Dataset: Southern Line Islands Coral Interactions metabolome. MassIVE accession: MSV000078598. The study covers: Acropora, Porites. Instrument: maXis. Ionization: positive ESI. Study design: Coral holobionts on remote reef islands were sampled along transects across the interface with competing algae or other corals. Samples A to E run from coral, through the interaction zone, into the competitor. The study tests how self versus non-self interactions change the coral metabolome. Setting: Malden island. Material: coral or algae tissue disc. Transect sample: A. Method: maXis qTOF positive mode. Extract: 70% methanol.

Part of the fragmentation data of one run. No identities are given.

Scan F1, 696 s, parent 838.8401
Mz: 123.093 | i: 13
Mz: 158.965 | i: 18
Mz: 176.140 | i: 23
Mz: 226.954 | i: 78
Mz: 294.943 | i: 15
Mz: 362.927 | i: 59
Mz: 364.934 | i: 18
Mz: 373.208 | i: 14
Mz: 407.224 | i: 12
Mz: 417.294 | i: 15
Mz: 430.914 | i: 100
Mz: 435.064 | i: 14
Mz: 466.795 | i: 14
Mz: 498.900 | i: 28
Mz: 511.785 | i: 13
Mz: 522.609 | i: 14
Mz: 566.896 | i: 13
Mz: 835.622 | i: 17

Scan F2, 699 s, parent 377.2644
Mz: 105.031 | i: 23
Mz: 108.946 | i: 22
Mz: 139.075 | i: 26
Mz: 149.086 | i: 23
Mz: 175.038 | i: 33
Mz: 179.140 | i: 23
Mz: 215.047 | i: 27
Mz: 233.121 | i: 25
Mz: 261.136 | i: 23
Mz: 263.163 | i: 24
Mz: 267.123 | i: 24
Mz: 317.177 | i: 48
Mz: 319.164 | i: 25
Mz: 320.371 | i: 25
Mz: 331.263 | i: 36
Mz: 359.219 | i: 23
Mz: 375.246 | i: 100
Mz: 377.268 | i: 26

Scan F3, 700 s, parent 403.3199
Mz: 122.038 | i: 49
Mz: 127.131 | i: 53
Mz: 136.008 | i: 48
Mz: 173.137 | i: 55
Mz: 176.992 | i: 46
Mz: 191.067 | i: 50
Mz: 205.084 | i: 46
Mz: 219.097 | i: 50
Mz: 235.099 | i: 47
Mz: 271.155 | i: 47
Mz: 294.681 | i: 61
Mz: 315.241 | i: 55
Mz: 329.198 | i: 49
Mz: 331.210 | i: 70
Mz: 335.070 | i: 47
Mz: 401.191 | i: 60
Mz: 401.245 | i: 53
Mz: 401.291 | i: 100

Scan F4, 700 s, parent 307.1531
Mz: 171.098 | i: 28
Mz: 195.066 | i: 29
Mz: 218.185 | i: 31
Mz: 219.132 | i: 43
Mz: 235.129 | i: 21
Mz: 247.135 | i: 30
Mz: 274.120 | i: 35
Mz: 305.151 | i: 100

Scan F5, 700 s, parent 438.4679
Mz: 110.096 | i: 10
Mz: 123.046 | i: 9
Mz: 124.053 | i: 11
Mz: 186.187 | i: 19
Mz: 214.219 | i: 9
Mz: 218.088 | i: 10
Mz: 242.248 | i: 21
Mz: 251.100 | i: 10
Mz: 258.284 | i: 9
Mz: 259.094 | i: 9
Mz: 283.116 | i: 9
Mz: 284.293 | i: 11
Mz: 349.307 | i: 9
Mz: 371.165 | i: 14
Mz: 376.259 | i: 9
Mz: 435.305 | i: 9
Mz: 436.448 | i: 9
Mz: 438.467 | i: 100

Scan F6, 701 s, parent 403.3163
Mz: 104.994 | i: 51
Mz: 123.042 | i: 80
Mz: 169.114 | i: 54
Mz: 176.119 | i: 50
Mz: 203.117 | i: 51
Mz: 216.023 | i: 49
Mz: 222.189 | i: 45
Mz: 231.100 | i: 45
Mz: 247.126 | i: 46
Mz: 249.095 | i: 48
Mz: 269.102 | i: 49
Mz: 289.227 | i: 51
Mz: 293.143 | i: 46
Mz: 331.216 | i: 100
Mz: 345.242 | i: 74
Mz: 347.142 | i: 46
Mz: 401.259 | i: 73
Mz: 401.306 | i: 74

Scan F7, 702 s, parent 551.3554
Mz: 57.927 | i: 14
Mz: 125.106 | i: 16
Mz: 226.953 | i: 18
Mz: 228.230 | i: 18
Mz: 254.299 | i: 17
Mz: 256.270 | i: 37
Mz: 295.160 | i: 17
Mz: 297.226 | i: 16
Mz: 492.559 | i: 33
Mz: 534.556 | i: 17
Mz: 548.294 | i: 15
Mz: 548.334 | i: 28
Mz: 548.376 | i: 20
Mz: 548.589 | i: 20
Mz: 549.234 | i: 17
Mz: 549.342 | i: 55
Mz: 549.424 | i: 24
Mz: 551.356 | i: 100

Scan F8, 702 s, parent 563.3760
Mz: 109.105 | i: 10
Mz: 125.137 | i: 14
Mz: 137.131 | i: 10
Mz: 158.965 | i: 28
Mz: 226.951 | i: 100
Mz: 244.962 | i: 10
Mz: 307.168 | i: 10
Mz: 387.205 | i: 10
Mz: 475.378 | i: 15
Mz: 497.327 | i: 11
Mz: 506.342 | i: 11
Mz: 548.589 | i: 10
Mz: 561.333 | i: 22
Mz: 561.374 | i: 26
Mz: 561.421 | i: 11
Mz: 561.440 | i: 28
Mz: 561.512 | i: 12
Mz: 563.377 | i: 93

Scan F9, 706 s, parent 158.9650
Mz: 118.066 | i: 29
Mz: 130.067 | i: 51
Mz: 132.077 | i: 52
Mz: 144.083 | i: 38
Mz: 145.074 | i: 100
Mz: 146.076 | i: 34
Mz: 146.092 | i: 45
Mz: 157.086 | i: 43

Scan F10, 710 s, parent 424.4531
Mz: 137.059 | i: 29
Mz: 137.138 | i: 32
Mz: 139.072 | i: 25
Mz: 148.171 | i: 25
Mz: 172.172 | i: 100
Mz: 179.060 | i: 26
Mz: 181.076 | i: 27
Mz: 188.194 | i: 27
Mz: 205.195 | i: 29
Mz: 237.106 | i: 39
Mz: 251.110 | i: 40
Mz: 297.153 | i: 26
Mz: 335.194 | i: 27
Mz: 355.107 | i: 29
Mz: 405.097 | i: 29
Mz: 421.344 | i: 26
Mz: 422.301 | i: 49
Mz: 424.449 | i: 97

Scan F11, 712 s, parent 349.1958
Mz: 105.065 | i: 81
Mz: 123.042 | i: 64
Mz: 123.126 | i: 83
Mz: 153.085 | i: 81
Mz: 233.109 | i: 66
Mz: 235.122 | i: 86
Mz: 237.147 | i: 86
Mz: 253.137 | i: 83
Mz: 269.299 | i: 70
Mz: 289.165 | i: 66
Mz: 291.233 | i: 100
Mz: 292.164 | i: 70
Mz: 293.163 | i: 71
Mz: 310.683 | i: 78
Mz: 331.186 | i: 70
Mz: 347.208 | i: 76
Mz: 347.253 | i: 85
Mz: 347.378 | i: 71

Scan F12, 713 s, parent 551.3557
Mz: 137.060 | i: 19
Mz: 163.142 | i: 16
Mz: 179.105 | i: 16
Mz: 205.124 | i: 23
Mz: 226.946 | i: 21
Mz: 254.277 | i: 38
Mz: 255.289 | i: 17
Mz: 257.266 | i: 23
Mz: 464.527 | i: 19
Mz: 474.999 | i: 14
Mz: 486.414 | i: 14
Mz: 506.578 | i: 15
Mz: 548.347 | i: 15
Mz: 548.575 | i: 20
Mz: 549.354 | i: 19
Mz: 549.426 | i: 18
Mz: 549.568 | i: 21
Mz: 551.354 | i: 100

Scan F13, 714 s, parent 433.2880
Mz: 86.013 | i: 34
Mz: 106.949 | i: 27
Mz: 111.117 | i: 26
Mz: 158.963 | i: 100
Mz: 164.934 | i: 27
Mz: 205.115 | i: 29
Mz: 235.123 | i: 63
Mz: 257.111 | i: 26
Mz: 306.175 | i: 45
Mz: 319.231 | i: 27
Mz: 320.192 | i: 37
Mz: 335.186 | i: 24
Mz: 374.165 | i: 25
Mz: 374.266 | i: 45
Mz: 375.211 | i: 33
Mz: 431.266 | i: 75
Mz: 431.308 | i: 28
Mz: 431.346 | i: 85

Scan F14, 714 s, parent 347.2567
Mz: 119.089 | i: 64
Mz: 127.075 | i: 76
Mz: 159.115 | i: 64
Mz: 191.157 | i: 83
Mz: 203.869 | i: 86
Mz: 211.102 | i: 62
Mz: 221.157 | i: 56
Mz: 226.041 | i: 56
Mz: 251.115 | i: 70
Mz: 277.099 | i: 71
Mz: 289.148 | i: 62
Mz: 289.206 | i: 59
Mz: 290.137 | i: 84
Mz: 300.124 | i: 59
Mz: 302.262 | i: 64
Mz: 329.118 | i: 59
Mz: 344.827 | i: 100
Mz: 345.241 | i: 59

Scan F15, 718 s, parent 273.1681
Mz: 133.104 | i: 51
Mz: 158.018 | i: 40
Mz: 167.073 | i: 36
Mz: 184.116 | i: 39
Mz: 271.221 | i: 53
Mz: 273.167 | i: 100

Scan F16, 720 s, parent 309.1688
Mz: 133.104 | i: 39
Mz: 136.110 | i: 48
Mz: 152.965 | i: 39
Mz: 163.041 | i: 27
Mz: 179.069 | i: 38
Mz: 179.109 | i: 37
Mz: 193.086 | i: 38
Mz: 209.091 | i: 11
Mz: 211.128 | i: 13
Mz: 252.145 | i: 13
Mz: 307.148 | i: 34
Mz: 309.171 | i: 100

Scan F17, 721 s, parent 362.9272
Mz: 131.061 | i: 9
Mz: 158.963 | i: 48
Mz: 165.093 | i: 11
Mz: 167.146 | i: 11
Mz: 179.142 | i: 43
Mz: 193.083 | i: 10
Mz: 226.952 | i: 27
Mz: 247.138 | i: 11
Mz: 249.113 | i: 10
Mz: 251.125 | i: 14
Mz: 264.106 | i: 12
Mz: 275.125 | i: 10
Mz: 289.258 | i: 10
Mz: 307.229 | i: 15
Mz: 345.175 | i: 11
Mz: 361.167 | i: 42
Mz: 361.230 | i: 29
Mz: 361.271 | i: 100

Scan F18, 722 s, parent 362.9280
Mz: 78.898 | i: 9
Mz: 125.104 | i: 9
Mz: 158.964 | i: 55
Mz: 167.148 | i: 11
Mz: 179.144 | i: 26
Mz: 193.172 | i: 9
Mz: 226.950 | i: 21
Mz: 235.135 | i: 9
Mz: 261.029 | i: 9
Mz: 275.200 | i: 14
Mz: 295.142 | i: 9
Mz: 305.208 | i: 21
Mz: 307.228 | i: 14
Mz: 317.215 | i: 10
Mz: 331.264 | i: 14
Mz: 361.166 | i: 15
Mz: 361.228 | i: 44
Mz: 361.270 | i: 100

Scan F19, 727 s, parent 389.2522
Mz: 103.956 | i: 4
Mz: 120.990 | i: 5
Mz: 159.045 | i: 4
Mz: 163.073 | i: 4
Mz: 199.220 | i: 5
Mz: 207.141 | i: 5
Mz: 231.844 | i: 5
Mz: 237.112 | i: 5
Mz: 296.322 | i: 7
Mz: 301.110 | i: 5
Mz: 314.088 | i: 6
Mz: 319.185 | i: 5
Mz: 331.200 | i: 8
Mz: 334.166 | i: 5
Mz: 341.190 | i: 6
Mz: 387.229 | i: 10
Mz: 387.285 | i: 5
Mz: 389.251 | i: 100

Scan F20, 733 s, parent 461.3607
Mz: 89.086 | i: 35
Mz: 189.083 | i: 39
Mz: 235.131 | i: 52
Mz: 289.138 | i: 40
Mz: 307.217 | i: 43
Mz: 321.126 | i: 37
Mz: 331.201 | i: 41
Mz: 345.184 | i: 35
Mz: 362.379 | i: 39
Mz: 371.241 | i: 62
Mz: 403.301 | i: 66
Mz: 405.249 | i: 36
Mz: 458.356 | i: 38
Mz: 458.698 | i: 37
Mz: 459.252 | i: 48
Mz: 459.342 | i: 100
Mz: 459.383 | i: 81
Mz: 459.398 | i: 82

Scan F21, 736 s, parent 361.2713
Mz: 105.031 | i: 51
Mz: 119.088 | i: 62
Mz: 140.083 | i: 73
Mz: 154.089 | i: 56
Mz: 158.964 | i: 53
Mz: 164.919 | i: 57
Mz: 179.141 | i: 100
Mz: 187.845 | i: 51
Mz: 188.916 | i: 51
Mz: 218.049 | i: 52
Mz: 226.952 | i: 94
Mz: 233.149 | i: 56
Mz: 241.142 | i: 65
Mz: 243.161 | i: 71
Mz: 259.029 | i: 52
Mz: 263.181 | i: 75
Mz: 293.142 | i: 52
Mz: 359.206 | i: 77

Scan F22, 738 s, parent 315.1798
Mz: 64.949 | i: 50
Mz: 90.947 | i: 57
Mz: 105.076 | i: 51
Mz: 111.042 | i: 74
Mz: 119.081 | i: 49
Mz: 121.102 | i: 79
Mz: 124.124 | i: 71
Mz: 182.082 | i: 60
Mz: 201.124 | i: 56
Mz: 230.189 | i: 100
Mz: 257.162 | i: 33
Mz: 259.126 | i: 41
Mz: 260.139 | i: 31
Mz: 269.195 | i: 61
Mz: 275.174 | i: 41
Mz: 279.171 | i: 51
Mz: 287.141 | i: 47
Mz: 296.330 | i: 53

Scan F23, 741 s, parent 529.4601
Mz: 123.046 | i: 46
Mz: 130.167 | i: 17
Mz: 221.115 | i: 20
Mz: 226.951 | i: 53
Mz: 240.278 | i: 19
Mz: 277.179 | i: 17
Mz: 331.303 | i: 22
Mz: 429.341 | i: 19
Mz: 443.324 | i: 18
Mz: 443.393 | i: 19
Mz: 467.392 | i: 17
Mz: 491.260 | i: 19
Mz: 524.055 | i: 19
Mz: 526.602 | i: 22
Mz: 527.288 | i: 18
Mz: 527.404 | i: 40
Mz: 527.441 | i: 33
Mz: 529.458 | i: 100

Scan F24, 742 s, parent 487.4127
Mz: 158.963 | i: 18
Mz: 167.042 | i: 26
Mz: 189.042 | i: 18
Mz: 207.099 | i: 19
Mz: 213.114 | i: 19
Mz: 235.144 | i: 25
Mz: 237.117 | i: 20
Mz: 253.128 | i: 19
Mz: 263.122 | i: 18
Mz: 282.323 | i: 19
Mz: 331.299 | i: 21
Mz: 373.196 | i: 26
Mz: 429.305 | i: 20
Mz: 443.313 | i: 25
Mz: 485.212 | i: 18
Mz: 485.286 | i: 56
Mz: 485.391 | i: 40
Mz: 487.414 | i: 100

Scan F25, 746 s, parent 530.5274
Mz: 181.093 | i: 46
Mz: 205.121 | i: 47
Mz: 215.132 | i: 43
Mz: 221.111 | i: 43
Mz: 239.154 | i: 47
Mz: 261.072 | i: 66
Mz: 263.129 | i: 49
Mz: 275.123 | i: 43
Mz: 333.279 | i: 43
Mz: 363.297 | i: 47
Mz: 402.327 | i: 48
Mz: 471.343 | i: 58
Mz: 473.250 | i: 43
Mz: 497.274 | i: 43
Mz: 527.297 | i: 72
Mz: 528.435 | i: 49
Mz: 528.554 | i: 73
Mz: 530.525 | i: 100

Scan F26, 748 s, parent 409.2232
Mz: 107.048 | i: 41
Mz: 135.005 | i: 50
Mz: 137.094 | i: 41
Mz: 149.004 | i: 43
Mz: 149.091 | i: 51
Mz: 158.156 | i: 42
Mz: 179.173 | i: 43
Mz: 206.821 | i: 52
Mz: 214.083 | i: 42
Mz: 225.077 | i: 40
Mz: 233.117 | i: 40
Mz: 261.147 | i: 41
Mz: 268.094 | i: 40
Mz: 275.131 | i: 42
Mz: 295.227 | i: 52
Mz: 310.176 | i: 45
Mz: 406.250 | i: 51
Mz: 407.235 | i: 100

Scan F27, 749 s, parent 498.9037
Mz: 109.100 | i: 16
Mz: 117.098 | i: 11
Mz: 121.111 | i: 12
Mz: 158.964 | i: 100
Mz: 159.969 | i: 14
Mz: 223.131 | i: 11
Mz: 226.952 | i: 58
Mz: 254.282 | i: 26
Mz: 258.288 | i: 18
Mz: 415.329 | i: 12
Mz: 427.292 | i: 11
Mz: 495.565 | i: 48
Mz: 496.257 | i: 21
Mz: 496.329 | i: 41
Mz: 496.550 | i: 96
Mz: 496.833 | i: 20
Mz: 497.243 | i: 20
Mz: 497.339 | i: 15

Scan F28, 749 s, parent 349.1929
Mz: 96.059 | i: 23
Mz: 122.108 | i: 18
Mz: 179.069 | i: 25
Mz: 217.084 | i: 20
Mz: 249.107 | i: 21
Mz: 263.150 | i: 22
Mz: 269.189 | i: 22
Mz: 275.116 | i: 19
Mz: 287.129 | i: 18
Mz: 290.145 | i: 23
Mz: 291.179 | i: 20
Mz: 301.181 | i: 20
Mz: 313.152 | i: 23
Mz: 329.195 | i: 18
Mz: 331.166 | i: 28
Mz: 331.195 | i: 19
Mz: 347.203 | i: 100
Mz: 349.190 | i: 19

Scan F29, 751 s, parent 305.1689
Mz: 97.070 | i: 58
Mz: 131.086 | i: 60
Mz: 133.104 | i: 74
Mz: 142.089 | i: 98
Mz: 145.110 | i: 100
Mz: 180.983 | i: 92
Mz: 181.085 | i: 81
Mz: 205.156 | i: 85
Mz: 236.141 | i: 64
Mz: 241.121 | i: 70
Mz: 243.172 | i: 89
Mz: 247.138 | i: 66
Mz: 261.155 | i: 74
Mz: 262.124 | i: 62
Mz: 277.349 | i: 53
Mz: 289.145 | i: 49
Mz: 302.831 | i: 55
Mz: 303.183 | i: 79

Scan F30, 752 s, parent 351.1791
Mz: 123.038 | i: 49
Mz: 123.117 | i: 52
Mz: 133.074 | i: 47
Mz: 153.093 | i: 38
Mz: 165.129 | i: 44
Mz: 179.146 | i: 44
Mz: 183.798 | i: 53
Mz: 185.118 | i: 66
Mz: 196.071 | i: 43
Mz: 253.103 | i: 73
Mz: 262.185 | i: 51
Mz: 289.210 | i: 43
Mz: 291.151 | i: 49
Mz: 291.231 | i: 46
Mz: 295.177 | i: 41
Mz: 303.198 | i: 42
Mz: 331.184 | i: 49
Mz: 349.191 | i: 100
